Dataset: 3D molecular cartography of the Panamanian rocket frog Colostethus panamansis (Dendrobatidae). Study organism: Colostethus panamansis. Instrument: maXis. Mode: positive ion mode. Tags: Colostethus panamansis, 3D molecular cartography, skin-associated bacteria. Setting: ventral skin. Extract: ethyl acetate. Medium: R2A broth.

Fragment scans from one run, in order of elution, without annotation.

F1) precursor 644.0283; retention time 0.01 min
medium (10–50 %): 396.798,422.976,463.783,588.737,596.133. strong (> 50 %): 602.023.

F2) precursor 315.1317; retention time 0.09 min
weak (≤ 10 %): 106.041,106.059,109.099,143.063,151.978,191.102,224.897,239.865,256.882,259.121,276.875. medium (10–50 %): 105.034,150.064. strong (> 50 %): 149.059.

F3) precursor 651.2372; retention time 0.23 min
weak (≤ 10 %): 385.806,454.200,540.012,563.637,576.627,582.027,624.072. medium (10–50 %): 337.051,338.106,622.031. strong (> 50 %): 337.106.

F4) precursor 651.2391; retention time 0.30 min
weak (≤ 10 %): 149.056,377.741,449.768,506.805,539.722,556.739,559.677,565.814,631.762. medium (10–50 %): 338.110,602.039,622.030. strong (> 50 %): 337.106.

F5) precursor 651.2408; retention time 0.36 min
weak (≤ 10 %): 149.055,406.955,422.817,477.997,511.817,559.146,603.047. medium (10–50 %): 338.107,622.028. strong (> 50 %): 337.104.

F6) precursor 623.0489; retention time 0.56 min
weak (≤ 10 %): 269.937,289.943,333.949,351.959,353.958,457.981,478.988. medium (10–50 %): 331.952,393.970,413.977,415.972,455.988,475.993,477.990,541.009,558.017. strong (> 50 %): 540.006.

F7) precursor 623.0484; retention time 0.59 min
weak (≤ 10 %): 269.937,289.943,351.959,457.983,478.987. medium (10–50 %): 331.954,393.972,413.979,415.973,455.987,475.994,477.989,541.009,558.016. strong (> 50 %): 540.006.

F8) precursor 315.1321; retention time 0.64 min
weak (≤ 10 %): 104.988,106.043,108.947,171.005,178.892,184.891,187.112,222.051,229.945,259.137. medium (10–50 %): 150.062. strong (> 50 %): 105.034,149.059.

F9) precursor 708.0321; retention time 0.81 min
weak (≤ 10 %): 452.238,475.994,477.988,519.994,540.011,601.942,622.030,649.996,668.000,691.013. medium (10–50 %): 582.015,603.028,669.992,688.005,690.010,708.023. strong (> 50 %): 602.021,705.981.

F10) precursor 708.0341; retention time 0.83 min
weak (≤ 10 %): 519.997,538.007,562.014,583.023,620.009,622.033,641.014,668.025,670.000,691.023,692.019. medium (10–50 %): 540.003,582.014,603.032,688.019,689.996,705.981. strong (> 50 %): 602.023.

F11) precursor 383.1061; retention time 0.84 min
weak (≤ 10 %): 183.032,199.042,232.922,235.044,253.055,256.050,270.920,279.915,309.827,331.223,333.251,369.851,381.126. medium (10–50 %): 105.034,150.060,225.059,355.106. strong (> 50 %): 149.059.

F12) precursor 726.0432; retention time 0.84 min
weak (≤ 10 %): 623.993,667.994,688.011,692.016,711.006. medium (10–50 %): 539.997,582.017,603.027,622.034,669.988,690.001,705.985,706.985,709.013,709.997,723.995. strong (> 50 %): 602.020,708.017.

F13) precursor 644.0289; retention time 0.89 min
weak (≤ 10 %): 98.923,108.949,236.912,243.930,261.142,288.921,298.969,338.119,378.901,441.823,641.962. medium (10–50 %): 158.961,174.934,242.924,304.895,362.923,430.920. strong (> 50 %): 226.952.

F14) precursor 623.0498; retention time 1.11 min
weak (≤ 10 %): 269.936,287.946,289.944,329.957,351.958,373.966,457.983,559.017. medium (10–50 %): 331.954,393.971,413.975,415.972,455.988,475.994,477.989,541.010,558.016. strong (> 50 %): 540.006.

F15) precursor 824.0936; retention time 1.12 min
weak (≤ 10 %): 183.984,203.102,204.058,293.084,321.971,435.813,480.006,481.954,495.100,522.861,526.350,531.682,544.931,622.023,627.111. medium (10–50 %): 203.053,645.020. strong (> 50 %): 644.012.

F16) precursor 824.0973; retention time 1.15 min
weak (≤ 10 %): 202.953,204.060,205.069,209.045,259.933,324.107,331.937,366.944,370.997,408.434,415.906,431.019,643.911,644.202,646.005. medium (10–50 %): 645.019. strong (> 50 %): 203.054,644.013.

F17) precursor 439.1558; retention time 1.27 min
weak (≤ 10 %): 151.976,155.003,164.959,170.996,175.976,177.005,187.098,192.998,203.052,237.031,256.878,261.050,271.000,279.074,347.079,348.092. medium (10–50 %): 278.095. strong (> 50 %): 277.090.

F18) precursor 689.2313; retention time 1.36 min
weak (≤ 10 %): 262.992,281.075,378.963,379.046,385.940,406.906,457.833,527.336,531.748,541.148,578.621,674.953. medium (10–50 %): 127.037,365.108,528.142,529.182,622.029. strong (> 50 %): 527.156.

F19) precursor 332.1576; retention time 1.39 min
weak (≤ 10 %): 105.003,106.035,149.127,168.945,181.013,186.018,194.946,222.940,280.941. medium (10–50 %): 105.034,150.063. strong (> 50 %): 149.059.

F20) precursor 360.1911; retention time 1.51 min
weak (≤ 10 %): 106.015,149.053,163.103,168.970,193.038,195.994,244.935,247.938,250.105,324.255,331.207,334.839,341.086,341.241,356.838. medium (10–50 %): 150.061. strong (> 50 %): 105.033,163.075.

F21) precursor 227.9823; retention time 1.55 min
weak (≤ 10 %): 159.081,180.924,198.966,203.940,208.920,209.131. medium (10–50 %): 130.927,132.940,148.932,158.928,176.930,185.957,194.941,204.959,212.951. strong (> 50 %): 166.945,184.956,202.965.

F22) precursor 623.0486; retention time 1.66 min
weak (≤ 10 %): 269.936,289.943,290.927,351.960,353.955,395.968,457.982,478.990. medium (10–50 %): 331.953,393.969,413.977,415.972,455.987,475.993,477.988,541.009,558.016. strong (> 50 %): 540.006.

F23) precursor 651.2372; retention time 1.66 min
weak (≤ 10 %): 265.024,316.830,317.947,327.890,332.289,339.117,353.366,393.023,393.814,488.858,532.896,538.722,540.021,641.513. medium (10–50 %): 338.117,622.027. strong (> 50 %): 337.105.

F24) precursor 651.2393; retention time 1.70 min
weak (≤ 10 %): 163.056,211.022,297.843,305.958,321.938,327.933,339.036,339.115,389.014,392.863,393.849,415.926,430.893,462.890,567.000. medium (10–50 %): 338.103,622.031. strong (> 50 %): 337.103.

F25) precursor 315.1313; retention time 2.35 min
weak (≤ 10 %): 108.130,172.941,202.929,226.019,237.953,269.929,275.024,279.231,283.980,285.081,295.059. medium (10–50 %): 105.034,150.062. strong (> 50 %): 149.058.

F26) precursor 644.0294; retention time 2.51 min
medium (10–50 %): 308.938,397.832,453.046,502.836. strong (> 50 %): 149.059,370.937,412.850,477.901,604.244.

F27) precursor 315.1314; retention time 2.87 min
weak (≤ 10 %): 149.034,149.089,151.022,277.892,295.890. medium (10–50 %): 150.060. strong (> 50 %): 105.034,149.059.

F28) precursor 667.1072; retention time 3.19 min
weak (≤ 10 %): 352.961,391.962,414.958,415.977,459.747,475.987,476.938,477.020,477.987,540.986,558.024,574.089,596.813,621.296,622.221. medium (10–50 %): 539.998,623.029. strong (> 50 %): 622.029.

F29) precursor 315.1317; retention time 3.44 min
weak (≤ 10 %): 106.039,159.988,254.078,257.902,268.114. medium (10–50 %): 105.035,150.062. strong (> 50 %): 149.059.

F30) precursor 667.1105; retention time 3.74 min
weak (≤ 10 %): 115.955,254.923,289.932,351.952,354.875,415.925,473.780,476.005,480.148,514.921,543.407,558.020,621.946,624.038. medium (10–50 %): 540.015,623.031. strong (> 50 %): 622.028.
